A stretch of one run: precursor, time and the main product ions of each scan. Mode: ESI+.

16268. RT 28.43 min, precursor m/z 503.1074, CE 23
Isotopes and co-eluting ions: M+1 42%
	71.9395 / 36
	149.0447 / 40
	151.8673 / 33
	167.0558 / 44
	218.1788 / 41
	281.0509 / 47
	299.0621 / 90
	351.2313 / 42
	415.0355 / 100

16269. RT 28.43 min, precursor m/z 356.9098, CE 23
	101.9364 / 82
	143.9621 / 77
	287.0065 / 100

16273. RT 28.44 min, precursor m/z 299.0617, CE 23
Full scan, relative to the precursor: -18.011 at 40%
	62.0644 / 71
	194.9048 / 68
	244.0993 / 83
	299.0621 / 100

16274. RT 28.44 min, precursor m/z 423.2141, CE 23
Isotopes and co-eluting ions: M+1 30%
	51.4435 / 12
	63.2579 / 14
	67.5932 / 13
	70.2831 / 14
	76.8053 / 14
	101.7474 / 18
	116.1406 / 14
	126.0283 / 13
	163.6187 / 17
	181.6205 / 15
	221.6245 / 17
	423.2136 / 100

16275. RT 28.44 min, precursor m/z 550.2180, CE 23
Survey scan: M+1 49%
	65.0954 / 88
	70.0874 / 93
	84.9535 / 94
	127.1559 / 95
	273.1979 / 86
	409.0295 / 90
	451.9632 / 100
	499.0605 / 95

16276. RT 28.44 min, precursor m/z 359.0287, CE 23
	56.9823 / 99
	64.0865 / 100
	66.0958 / 89
	72.9950 / 83
	143.9590 / 84
	178.9805 / 88
	263.9713 / 91

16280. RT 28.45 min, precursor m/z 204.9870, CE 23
	70.9555 / 9
	88.9780 / 33
	92.8803 / 11
	204.9869 / 100

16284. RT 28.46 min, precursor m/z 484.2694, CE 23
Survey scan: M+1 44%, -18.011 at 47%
	71.0022 / 86
	99.9730 / 89
	102.0118 / 78
	353.8883 / 95
	360.3562 / 90
	377.4602 / 84
	450.5428 / 100

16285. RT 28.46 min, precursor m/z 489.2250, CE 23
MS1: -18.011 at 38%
	267.1475 / 10
	278.9163 / 9
	375.8639 / 9
	418.9947 / 12
	489.2247 / 100

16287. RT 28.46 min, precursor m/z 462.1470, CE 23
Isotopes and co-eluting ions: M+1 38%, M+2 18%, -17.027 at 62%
	63.0861 / 86
	103.8931 / 85
	110.9930 / 89
	153.8830 / 100
	343.3413 / 88
	415.9851 / 80

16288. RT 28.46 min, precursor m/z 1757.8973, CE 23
	208.1829 / 83
	411.9596 / 81
	471.7687 / 85
	524.4346 / 100
	602.5793 / 90

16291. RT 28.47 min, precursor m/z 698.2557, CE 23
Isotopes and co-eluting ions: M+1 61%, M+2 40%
	202.0900 / 67
	221.0845 / 83
	239.0948 / 100
	295.1042 / 54
	369.1220 / 76
	543.2800 / 41

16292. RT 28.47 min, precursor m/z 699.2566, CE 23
	183.7957 / 100
	220.9355 / 100
	295.1030 / 97
	303.3060 / 78
	447.1753 / 93
	627.9013 / 80
	648.9109 / 82

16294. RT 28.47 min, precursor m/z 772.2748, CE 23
	80.9479 / 100
	86.1235 / 61
	103.0055 / 50
	138.8219 / 56
	142.9550 / 54
	171.8765 / 62
	295.1017 / 82
	305.7022 / 48
	492.6708 / 49

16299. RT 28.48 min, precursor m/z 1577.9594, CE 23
	155.1743 / 81
	158.9607 / 86
	161.1905 / 78
	396.4964 / 86
	1415.7699 / 96
	1477.7961 / 100

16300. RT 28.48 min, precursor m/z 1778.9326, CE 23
	211.3144 / 100
	213.1216 / 73
	243.2522 / 77
	271.5514 / 77
	452.0321 / 86
	465.0914 / 75
	692.8234 / 75
	712.7543 / 80
	725.1691 / 73
	1006.6570 / 85
	1038.3513 / 86
	1517.6654 / 81

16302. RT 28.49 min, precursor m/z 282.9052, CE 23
	98.9006 / 87
	112.9620 / 97
	154.8997 / 95
	169.0679 / 87
	171.1178 / 90
	206.0393 / 100

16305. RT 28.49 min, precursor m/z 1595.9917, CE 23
	164.6165 / 77
	198.6845 / 84
	203.9283 / 82
	222.8893 / 89
	428.6205 / 100
	518.7068 / 91
	668.4879 / 90
	1067.9126 / 98
	1148.9819 / 90
	1233.7410 / 91

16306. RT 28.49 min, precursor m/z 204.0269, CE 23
	61.0425 / 12
	67.9146 / 11
	144.0253 / 12
	189.1841 / 11
	204.0270 / 100

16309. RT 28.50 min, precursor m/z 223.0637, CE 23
	79.0048 / 15
	131.8859 / 14
	174.1030 / 13
	193.1590 / 13
	207.0347 / 14
	223.0637 / 100

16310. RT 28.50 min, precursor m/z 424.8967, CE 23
	138.0306 / 87
	218.0224 / 89
	230.2270 / 97
	324.9661 / 89
	339.2868 / 100
	359.8239 / 88

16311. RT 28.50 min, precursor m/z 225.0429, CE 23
	51.9934 / 30
	131.1113 / 29
	225.0433 / 100

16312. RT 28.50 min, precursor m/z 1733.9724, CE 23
	279.5700 / 79
	471.4601 / 87
	947.6838 / 100
	1261.0760 / 90
	1391.5602 / 94

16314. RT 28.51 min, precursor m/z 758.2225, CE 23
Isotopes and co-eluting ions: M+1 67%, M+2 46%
	80.9479 / 6
	167.0558 / 16
	221.0843 / 11
	225.0431 / 16
	237.2386 / 5
	239.0952 / 17
	281.0511 / 32
	295.1035 / 6
	299.0617 / 100
	310.8885 / 5
	341.0178 / 8
	355.0699 / 41
	359.0281 / 41
	415.0366 / 35
	429.0888 / 67
	503.1071 / 59
	503.2375 / 5
	548.2377 / 6
	575.0768 / 5
	664.6364 / 5
	758.2202 / 7

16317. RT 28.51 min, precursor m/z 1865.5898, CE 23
	172.5593 / 90
	183.4174 / 81
	204.8436 / 89
	255.7255 / 100
	558.5676 / 94
	982.2396 / 100
	1549.2524 / 92

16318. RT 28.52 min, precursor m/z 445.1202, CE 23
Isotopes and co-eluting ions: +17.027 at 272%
	118.0890 / 75
	131.0301 / 68
	256.7914 / 79
	260.1841 / 71
	359.0282 / 100

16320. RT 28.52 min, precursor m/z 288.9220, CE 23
	60.9944 / 19
	71.1000 / 19
	79.0090 / 19
	90.9766 / 80
	129.0160 / 24
	220.9344 / 100

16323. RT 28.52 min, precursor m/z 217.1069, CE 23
	137.8884 / 20
	152.1388 / 21
	152.9641 / 21
	188.1742 / 19
	202.0656 / 31
	217.1078 / 100

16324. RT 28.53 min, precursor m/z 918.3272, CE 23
	202.0887 / 100
	237.9230 / 49
	329.8203 / 56
	343.3294 / 52
	603.3688 / 56
	757.3367 / 52

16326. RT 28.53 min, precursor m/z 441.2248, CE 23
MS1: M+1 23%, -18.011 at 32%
	77.0527 / 6
	80.0621 / 7
	139.1544 / 6
	252.7355 / 6
	303.7983 / 6
	336.2610 / 6
	352.1708 / 5
	441.2243 / 100

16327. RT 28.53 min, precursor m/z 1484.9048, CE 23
	202.0888 / 100
	260.2146 / 54
	335.3300 / 64
	439.7153 / 58
	490.9630 / 58
	561.3753 / 56
	735.7045 / 65
	826.6507 / 58

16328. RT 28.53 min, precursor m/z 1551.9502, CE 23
	175.5743 / 97
	184.2938 / 90
	188.1121 / 75
	303.9115 / 100
	310.6225 / 94
	361.4769 / 89
	549.7958 / 96
	754.9201 / 92

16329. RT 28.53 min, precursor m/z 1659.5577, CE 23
	183.6766 / 82
	192.1427 / 82
	205.3838 / 100
	231.5310 / 88
	241.3793 / 72
	250.3434 / 86
	302.1421 / 75
	337.6014 / 78
	486.6033 / 85
	502.5346 / 90
	513.3600 / 97
	702.0627 / 83
	849.5624 / 81

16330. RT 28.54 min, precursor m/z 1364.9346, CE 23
	217.2102 / 75
	267.8026 / 100
	321.1096 / 89
	788.7672 / 76
	830.6469 / 70

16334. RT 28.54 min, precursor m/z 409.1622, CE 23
	69.8957 / 23
	118.1069 / 24
	268.1507 / 22
	294.2845 / 30
	409.1626 / 100

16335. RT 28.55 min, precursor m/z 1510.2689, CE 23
	155.5814 / 60
	156.3512 / 69
	156.5289 / 71
	158.3845 / 64
	160.3117 / 64
	166.1835 / 62
	171.7551 / 73
	202.0658 / 100
	217.0639 / 73
	360.3695 / 76
	1101.4482 / 75

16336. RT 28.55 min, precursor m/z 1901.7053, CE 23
	213.2446 / 79
	497.8852 / 80
	550.0955 / 81
	1773.4412 / 100

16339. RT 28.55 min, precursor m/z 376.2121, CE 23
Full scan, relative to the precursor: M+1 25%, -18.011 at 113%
	107.9525 / 90
	149.1837 / 100
	159.9746 / 88
	189.1293 / 81
	213.2185 / 85

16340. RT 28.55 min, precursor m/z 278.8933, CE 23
	74.0824 / 90
	111.9135 / 100
	128.0616 / 81
	185.1746 / 68
	221.8282 / 82

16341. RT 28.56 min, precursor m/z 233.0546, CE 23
	194.0368 / 11
	202.0655 / 20
	211.2231 / 11
	233.0545 / 100

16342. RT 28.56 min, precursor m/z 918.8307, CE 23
	152.3665 / 81
	236.4539 / 84
	290.5541 / 100
	336.5800 / 93
	673.9695 / 96

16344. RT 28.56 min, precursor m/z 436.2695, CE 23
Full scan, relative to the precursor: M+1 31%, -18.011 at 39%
	79.9904 / 74
	123.8707 / 82
	155.8445 / 81
	270.1679 / 76
	326.8269 / 77
	379.3522 / 73
	420.2072 / 100

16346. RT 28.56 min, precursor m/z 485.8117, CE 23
	143.9296 / 24
	160.1616 / 23
	161.8024 / 23
	185.8518 / 25
	203.0849 / 100
	299.3401 / 20
	329.6735 / 23
	431.8665 / 21

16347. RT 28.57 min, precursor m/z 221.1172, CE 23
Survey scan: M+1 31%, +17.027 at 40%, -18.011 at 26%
	90.9766 / 30
	150.8692 / 9
	221.1171 / 100

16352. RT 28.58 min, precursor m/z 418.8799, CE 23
	54.0420 / 48
	202.0655 / 100
	220.1061 / 65
	282.9038 / 68
	311.2896 / 55
	337.0921 / 53

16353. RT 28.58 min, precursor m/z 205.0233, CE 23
	88.9783 / 23
	205.0232 / 100

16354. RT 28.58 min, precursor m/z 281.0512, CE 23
	109.8954 / 59
	111.0997 / 66
	143.8553 / 57
	216.0451 / 66
	281.0516 / 100

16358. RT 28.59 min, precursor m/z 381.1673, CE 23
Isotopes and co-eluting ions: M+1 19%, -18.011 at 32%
	50.9958 / 7
	56.9310 / 7
	135.0568 / 7
	381.1671 / 100

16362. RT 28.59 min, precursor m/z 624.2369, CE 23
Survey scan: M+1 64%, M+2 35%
	78.0996 / 51
	78.9585 / 48
	88.9780 / 72
	120.0563 / 53
	127.9534 / 53
	140.9340 / 53
	202.0889 / 100
	211.2054 / 59
	496.7130 / 56

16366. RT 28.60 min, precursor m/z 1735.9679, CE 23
	185.2109 / 89
	221.8927 / 92
	234.9035 / 90
	258.3925 / 90
	307.3054 / 87
	500.0516 / 84
	626.2120 / 91
	828.8513 / 93
	953.5042 / 94
	1092.1426 / 100
	1240.2411 / 87

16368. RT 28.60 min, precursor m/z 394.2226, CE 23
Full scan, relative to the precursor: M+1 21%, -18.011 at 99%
	88.9640 / 84
	98.0085 / 92
	110.8757 / 100
	172.9138 / 94
	296.1581 / 94
	352.2815 / 71

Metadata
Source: Homo sapiens
Acquired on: Thermo Orbitrap Exploris 240
Sample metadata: time: 72 hours post infection; material: cultured fibroblast cells; treatment: HCMV infection (TB40/E-GFP); strain: HFF-hTERT fibroblasts; sample source: Primary human fibroblast cells (HFF)
Dataset: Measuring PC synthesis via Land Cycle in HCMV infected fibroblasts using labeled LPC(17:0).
